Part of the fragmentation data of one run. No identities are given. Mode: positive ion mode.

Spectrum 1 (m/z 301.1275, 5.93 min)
(103.053 105)
(115.053 179)
(118.066 29)
(122.025 34)
(130.065 999)
(131.063 165)
(132.071 46)
(135.054 31)
(140.043 29)
(144.075 116)
(169.074 29)
(170.060 65)
(195.088 36)
(264.106 49)
(265.105 68)
(267.070 43)
(268.118 30)
(283.104 167)
(284.104 573)
(285.119 409)
(286.118 30)
(299.142 55)

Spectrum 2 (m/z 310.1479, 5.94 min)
(103.065 482)
(108.108 482)
(110.048 517)
(121.047 660)
(131.067 660)
(136.062 589)
(146.058 660)
(164.099 838)
(252.205 624)
(257.100 714)
(259.090 731)
(264.096 642)
(265.184 785)
(275.085 517)
(277.883 446)
(278.121 482)
(281.127 571)
(289.127 589)
(291.146 910)
(292.072 821)
(293.169 999)
(308.104 446)

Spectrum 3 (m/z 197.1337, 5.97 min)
(91.051 26)
(94.063 24)
(96.039 37)
(97.043 78)
(98.057 999)
(99.055 90)
(100.072 233)
(101.076 26)
(108.081 31)
(109.092 43)
(110.076 40)
(113.063 64)
(124.111 660)
(125.072 35)
(136.098 23)
(137.083 40)
(141.139 119)
(142.148 28)
(153.080 33)
(154.073 116)
(155.075 25)
(169.137 94)

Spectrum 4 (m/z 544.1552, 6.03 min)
(110.090 381)
(280.094 204)
(285.098 236)
(290.162 218)
(295.081 200)
(310.095 236)
(311.106 218)
(312.107 204)
(318.101 254)
(320.058 300)
(333.158 200)
(339.096 204)
(363.067 636)
(366.125 313)
(381.090 372)
(382.103 277)
(454.126 863)
(455.128 999)
(456.137 218)
(457.098 277)
(509.187 227)
(542.176 327)

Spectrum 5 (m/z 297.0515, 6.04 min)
(91.050 307)
(100.069 291)
(102.090 354)
(103.045 543)
(111.112 425)
(116.060 488)
(119.073 299)
(120.033 338)
(121.024 291)
(130.066 999)
(131.070 307)
(134.064 393)
(143.970 330)
(158.057 849)
(162.103 354)
(166.086 338)
(235.143 330)
(275.118 810)
(277.215 291)
(278.084 495)
(281.067 409)
(281.232 299)

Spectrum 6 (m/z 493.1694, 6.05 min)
(108.040 228)
(115.974 248)
(119.084 285)
(130.043 212)
(281.092 290)
(299.124 248)
(303.113 233)
(315.060 761)
(319.113 310)
(336.119 217)
(338.076 611)
(345.152 248)
(392.137 217)
(410.955 233)
(433.054 238)
(437.186 233)
(465.179 999)
(466.187 217)
(475.166 388)
(488.193 212)
(489.047 285)
(491.094 228)

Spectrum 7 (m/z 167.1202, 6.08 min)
(103.050 408)
(107.055 333)
(109.075 316)
(121.067 300)
(123.093 999)
(124.910 100)
(135.088 425)
(149.106 824)

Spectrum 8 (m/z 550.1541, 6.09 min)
(130.061 361)
(259.023 316)
(274.093 348)
(278.173 522)
(283.096 342)
(284.096 400)
(305.051 367)
(317.103 690)
(321.093 528)
(323.117 921)
(324.118 999)
(325.126 438)
(341.073 342)
(344.075 445)
(356.014 354)
(373.123 387)
(393.104 367)
(437.145 561)
(463.110 509)
(520.053 316)
(524.200 329)
(548.151 580)

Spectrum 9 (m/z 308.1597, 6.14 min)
(94.060 242)
(95.074 83)
(108.074 70)
(112.037 109)
(121.068 148)
(123.098 126)
(124.093 78)
(125.106 71)
(130.066 84)
(135.097 84)
(137.061 68)
(264.133 999)
(264.971 96)
(265.136 188)
(272.107 84)
(288.107 260)
(289.107 117)
(290.155 230)
(291.140 214)
(292.079 99)
(306.168 196)
(308.155 623)

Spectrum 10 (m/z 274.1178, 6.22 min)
(94.061 76)
(95.060 97)
(103.052 334)
(104.055 72)
(105.033 81)
(113.066 67)
(115.054 235)
(116.046 108)
(117.058 116)
(121.051 68)
(122.079 57)
(123.083 67)
(130.064 999)
(131.067 94)
(132.098 59)
(140.047 65)
(142.068 60)
(222.055 56)
(254.178 57)
(255.118 323)
(256.112 221)
(258.104 59)

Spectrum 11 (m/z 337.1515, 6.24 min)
(93.040 44)
(103.047 49)
(121.062 103)
(124.074 45)
(126.977 44)
(130.074 74)
(142.078 57)
(160.073 55)
(180.089 86)
(260.015 53)
(270.110 46)
(271.132 50)
(274.104 82)
(278.155 48)
(291.122 67)
(293.100 47)
(302.113 71)
(315.064 65)
(319.133 57)
(320.166 44)
(335.142 71)
(337.149 999)

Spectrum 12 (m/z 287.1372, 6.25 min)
(103.047 86)
(105.011 26)
(107.047 132)
(111.051 39)
(112.035 49)
(117.056 58)
(118.067 40)
(121.064 172)
(122.081 69)
(154.071 134)
(162.048 98)
(170.081 40)
(171.107 41)
(241.101 33)
(252.134 44)
(258.036 30)
(268.044 36)
(269.121 999)
(270.119 287)
(271.114 23)
(285.066 61)
(287.141 367)

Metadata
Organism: Bacteria (unidentified marine isolate)
Instrument: micrOTOF-Q II
Medium: A1 liquid medium
Extract: ethyl acetate
Insecticidal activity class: C
Material: bacterial culture extract
Method: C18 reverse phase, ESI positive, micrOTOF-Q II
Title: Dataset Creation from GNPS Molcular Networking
